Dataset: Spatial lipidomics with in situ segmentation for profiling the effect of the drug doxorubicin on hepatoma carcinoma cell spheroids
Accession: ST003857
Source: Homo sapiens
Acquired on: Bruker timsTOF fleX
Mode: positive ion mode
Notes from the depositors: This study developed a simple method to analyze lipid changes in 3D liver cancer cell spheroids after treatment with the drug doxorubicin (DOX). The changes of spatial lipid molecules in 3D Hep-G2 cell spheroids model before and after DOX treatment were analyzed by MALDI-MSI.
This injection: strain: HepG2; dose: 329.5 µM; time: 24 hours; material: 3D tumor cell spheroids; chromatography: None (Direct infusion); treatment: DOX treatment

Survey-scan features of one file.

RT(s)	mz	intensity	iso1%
128	587.921	7.0e3	25
128	359.972	6.8e3	39
128	497.981	6.0e3	36
128	723.935	5.6e3	34
128	274.039	5.1e3	-
129	570.918	1.0e4	29
129	587.921	6.5e3	-
129	357.972	5.8e3	-
129	359.972	5.2e3	32
129	497.981	4.6e3	-
129	433.233	6.8e3	34
129	274.270	5.3e3	-
129	497.982	4.8e3	46
129	247.085	4.3e3	-
129	570.918	1.1e4	35
129	357.973	9.4e3	23
129	587.921	7.9e3	27
129	375.983	5.3e3	30
129	365.013	1.8e4	-
129	347.003	1.2e4	-
129	210.988	6.3e3	-
129	192.978	5.4e3	-
129	386.994	5.2e3	-
129	364.005	4.8e3	-
129	501.027	4.3e3	-
130	570.918	2.2e4	28
130	357.972	1.4e4	25
130	587.921	1.3e4	31
130	497.982	7.9e3	38
130	569.910	6.0e3	-
130	719.939	5.4e3	42
130	777.853	5.4e3	68
130	379.977	5.2e3	-
130	722.928	4.6e3	-
130	723.934	6.1e3	-
131	375.983	7.7e3	-
131	245.041	4.9e3	-
131	247.084	4.9e3	-
131	570.918	1.6e4	27
131	357.972	1.3e4	25
131	587.920	9.6e3	26
131	375.983	7.4e3	27
131	497.981	7.0e3	40
131	723.934	5.5e3	34
131	247.085	5.4e3	17
131	719.939	4.9e3	39
131	379.977	4.5e3	-
132	382.820	2.6e4	-
132	496.715	2.6e4	-
132	381.813	1.8e4	-
132	495.708	1.0e4	-
132	360.701	8.0e3	-
132	246.806	6.3e3	-
132	433.233	8.6e3	39
132	245.040	4.5e3	-
132	433.233	7.4e3	31
132	274.270	6.2e3	17
132	357.973	1.2e4	27
132	570.918	1.0e4	28
132	375.983	7.5e3	25
132	587.920	6.1e3	-
132	497.981	4.6e3	-
132	383.949	4.4e3	-
133	365.013	4.6e3	16
133	433.233	8.6e3	35
133	274.270	8.1e3	22
133	357.972	7.2e3	-
133	375.983	5.2e3	22
133	250.915	4.5e3	-
133	245.041	4.4e3	-
133	359.972	5.1e3	-
134	357.973	1.2e4	24
134	375.983	7.0e3	19
134	247.084	4.7e3	18
134	274.270	4.5e3	18
134	570.918	1.5e4	29
134	587.920	8.2e3	26
134	497.982	4.8e3	43
134	723.934	4.8e3	37
134	433.233	6.2e3	35
135	570.918	1.3e4	29
135	357.973	9.9e3	27
135	587.921	7.9e3	28
135	497.981	6.9e3	42
135	375.983	6.7e3	-
135	433.233	8.2e3	36
135	245.041	5.2e3	-
136	365.013	1.3e4	-
136	570.918	1.1e4	-
136	357.972	1.1e4	32
136	347.002	7.2e3	-
136	375.983	5.8e3	26
136	587.921	5.6e3	-
136	495.708	2.5e4	-
136	610.610	1.1e4	-
136	494.715	1.0e4	-
136	364.810	9.8e3	8
136	246.806	9.1e3	-
136	386.811	5.9e3	-
136	452.725	5.3e3	-
136	337.823	5.1e3	23
136	380.820	4.8e3	-
136	250.916	5.4e3	-
136	274.270	6.5e3	-
136	245.041	4.5e3	-
136	433.233	1.3e4	33
137	570.918	1.1e4	32
137	587.920	8.0e3	24
137	357.973	8.9e3	-
137	359.972	6.7e3	29
137	433.233	6.2e3	33
137	497.981	5.8e3	-
137	723.934	4.8e3	34
137	250.916	4.6e3	-
138	433.233	7.3e3	31
138	274.270	5.3e3	19
138	250.916	6.1e3	-
138	570.918	9.3e3	25
138	357.973	7.3e3	-
138	587.921	5.3e3	-
138	359.972	5.2e3	-
139	274.270	5.2e3	-
139	362.973	2.4e4	-
139	381.813	2.6e4	-
139	495.708	1.8e4	-
139	364.810	8.1e3	-
139	494.715	6.4e3	-
139	344.964	2.2e4	-
139	357.973	4.6e3	-
140	433.233	6.7e3	29
140	570.918	1.4e4	26
140	357.973	1.3e4	25
140	587.921	8.4e3	27
140	375.983	7.6e3	25
140	497.981	6.1e3	43
140	247.084	5.4e3	15
140	723.934	4.8e3	-
140	719.939	4.6e3	39
141	381.813	2.4e4	-
141	495.708	1.6e4	-
141	360.701	1.2e4	-
141	246.806	8.2e3	-
141	364.810	6.8e3	-
141	494.715	5.2e3	-
141	250.915	5.2e3	-
141	570.918	1.4e4	29
141	357.973	9.2e3	28
141	365.013	9.1e3	16
141	587.921	8.1e3	26
141	375.983	5.3e3	24
141	347.002	4.6e3	-
141	497.982	4.6e3	45
141	723.934	4.4e3	35
141	433.233	6.2e3	33
142	433.233	6.4e3	38
142	570.918	1.4e4	25
142	587.921	8.5e3	32
142	357.972	8.3e3	25
142	497.982	6.3e3	33
142	379.978	4.9e3	34
142	723.934	4.5e3	36
142	375.983	4.3e3	-
143	365.013	6.4e3	20
143	383.948	4.8e3	-
143	406.938	4.4e3	-
143	570.918	1.0e4	29
143	587.920	6.6e3	25
143	359.972	4.5e3	-
143	250.915	8.1e3	-
143	357.973	7.4e3	-
144	362.973	2.5e4	19
144	570.918	9.8e3	30
144	357.973	9.1e3	26
144	250.915	6.1e3	-
144	587.920	5.3e3	26
144	375.983	4.9e3	30
146	760.575	5.7e3	50
146	732.544	5.7e3	35
146	184.070	2.0e4	5
146	344.965	7.6e3	-
146	357.972	7.4e3	24
146	433.233	5.7e3	-
146	247.084	5.2e3	16
146	375.983	4.4e3	-
147	361.967	1.6e4	39
147	760.575	1.0e4	50
147	732.544	8.4e3	-
147	786.590	6.7e3	56
148	395.110	5.5e3	19
148	184.070	2.5e4	7
148	758.559	4.9e3	-
148	361.967	1.8e4	40
148	433.233	8.1e3	34
148	344.964	7.4e3	19
148	245.040	4.9e3	-
148	357.972	6.3e3	-
148	247.084	5.3e3	17
149	184.070	2.2e4	6
149	760.575	8.2e3	46
149	732.544	6.8e3	-
